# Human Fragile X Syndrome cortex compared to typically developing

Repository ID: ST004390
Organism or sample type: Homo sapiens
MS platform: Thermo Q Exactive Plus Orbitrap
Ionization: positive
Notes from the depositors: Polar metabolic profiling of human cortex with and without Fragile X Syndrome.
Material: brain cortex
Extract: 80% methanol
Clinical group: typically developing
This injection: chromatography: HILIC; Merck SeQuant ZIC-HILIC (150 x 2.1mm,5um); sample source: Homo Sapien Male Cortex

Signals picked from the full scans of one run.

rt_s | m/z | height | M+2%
98 | 526.314 | 4.7e5 | -
98 | 548.540 | 4.5e5 | -
98 | 339.289 | 3.9e5 | -
98 | 576.571 | 3.4e5 | -
98 | 313.273 | 2.6e5 | -
98 | 423.131 | 2.4e5 | -
98 | 393.297 | 2.0e5 | -
98 | 284.295 | 2.0e5 | -
98 | 290.074 | 1.9e5 | -
98 | 99.092 | 1.7e5 | -
98 | 182.190 | 1.4e5 | -
98 | 213.138 | 1.4e5 | -
98 | 126.055 | 1.4e5 | -
98 | 197.045 | 1.2e5 | -
98 | 344.279 | 1.0e5 | -
98 | 311.258 | 1.0e5 | -
98 | 209.107 | 9.6e4 | -
98 | 245.165 | 9.5e4 | -
98 | 385.273 | 8.6e4 | -
98 | 204.051 | 7.9e4 | -
98 | 167.034 | 6.2e4 | -
99 | 482.324 | 4.3e5 | -
99 | 570.283 | 4.0e5 | -
99 | 204.087 | 3.5e5 | -
99 | 138.055 | 2.7e5 | -
99 | 341.305 | 2.4e5 | -
99 | 74.072 | 2.2e5 | -
99 | 256.081 | 1.2e5 | -
99 | 464.313 | 9.6e4 | -
99 | 526.293 | 8.8e4 | -
99 | 294.206 | 8.0e4 | -
99 | 860.314 | 7.8e4 | -
99 | 281.247 | 7.6e4 | -
99 | 925.505 | 7.6e4 | -
99 | 918.687 | 7.5e4 | -
99 | 282.279 | 5.6e4 | -
99 | 267.142 | 5.4e4 | -
99 | 299.258 | 5.0e4 | -
101 | 601.335 | 3.6e5 | -
101 | 186.076 | 2.5e5 | -
101 | 335.185 | 9.6e4 | -
101 | 910.486 | 8.8e4 | -
101 | 168.066 | 5.6e4 | -
101 | 103.778 | 5.5e4 | -
101 | 103.723 | 5.3e4 | -
102 | 480.308 | 2.5e5 | -
102 | 544.339 | 1.5e5 | -
102 | 297.242 | 1.5e5 | -
102 | 253.216 | 9.7e4 | -
102 | 235.206 | 5.8e4 | -
104 | 524.298 | 5.2e5 | -
104 | 454.292 | 3.1e5 | -
104 | 361.273 | 2.6e5 | -
104 | 236.113 | 1.8e5 | -
104 | 295.227 | 1.4e5 | -
104 | 301.216 | 1.4e5 | -
104 | 248.128 | 1.4e5 | -
104 | 267.195 | 1.3e5 | -
104 | 485.333 | 1.2e5 | -
104 | 502.293 | 1.1e5 | -
104 | 244.227 | 1.0e5 | -
104 | 924.502 | 1.0e5 | -
104 | 351.180 | 1.0e5 | -
104 | 621.303 | 9.5e4 | -
104 | 947.523 | 8.7e4 | -
104 | 274.147 | 8.5e4 | -
104 | 510.355 | 6.6e4 | -
105 | 523.359 | 3.8e5 | -
105 | 266.139 | 3.7e5 | -
105 | 105.954 | 3.2e5 | -
105 | 290.142 | 2.8e5 | -
105 | 555.293 | 2.4e5 | -
105 | 271.154 | 2.2e5 | -
105 | 159.065 | 2.2e5 | -
105 | 224.914 | 2.1e5 | -
105 | 205.159 | 1.8e5 | -
105 | 438.297 | 1.4e5 | -
105 | 279.232 | 1.4e5 | -
105 | 233.190 | 1.3e5 | -
105 | 320.131 | 1.2e5 | -
105 | 269.174 | 1.1e5 | -
105 | 253.180 | 1.1e5 | -
105 | 386.253 | 9.2e4 | -
105 | 311.185 | 8.8e4 | -
105 | 284.961 | 7.8e4 | -
105 | 341.211 | 6.7e4 | -
105 | 400.280 | 5.7e4 | -
107 | 494.324 | 3.7e5 | -
107 | 292.202 | 3.0e5 | -
107 | 232.137 | 2.1e5 | -
107 | 573.304 | 1.2e5 | -
107 | 207.123 | 1.1e5 | -
107 | 288.180 | 1.0e5 | -
107 | 244.137 | 8.6e4 | -
107 | 603.293 | 7.6e4 | -
108 | 111.092 | 4.8e5 | -
108 | 172.112 | 4.8e5 | -
108 | 167.070 | 4.5e5 | -
108 | 183.186 | 4.1e5 | -
108 | 435.167 | 3.7e5 | -
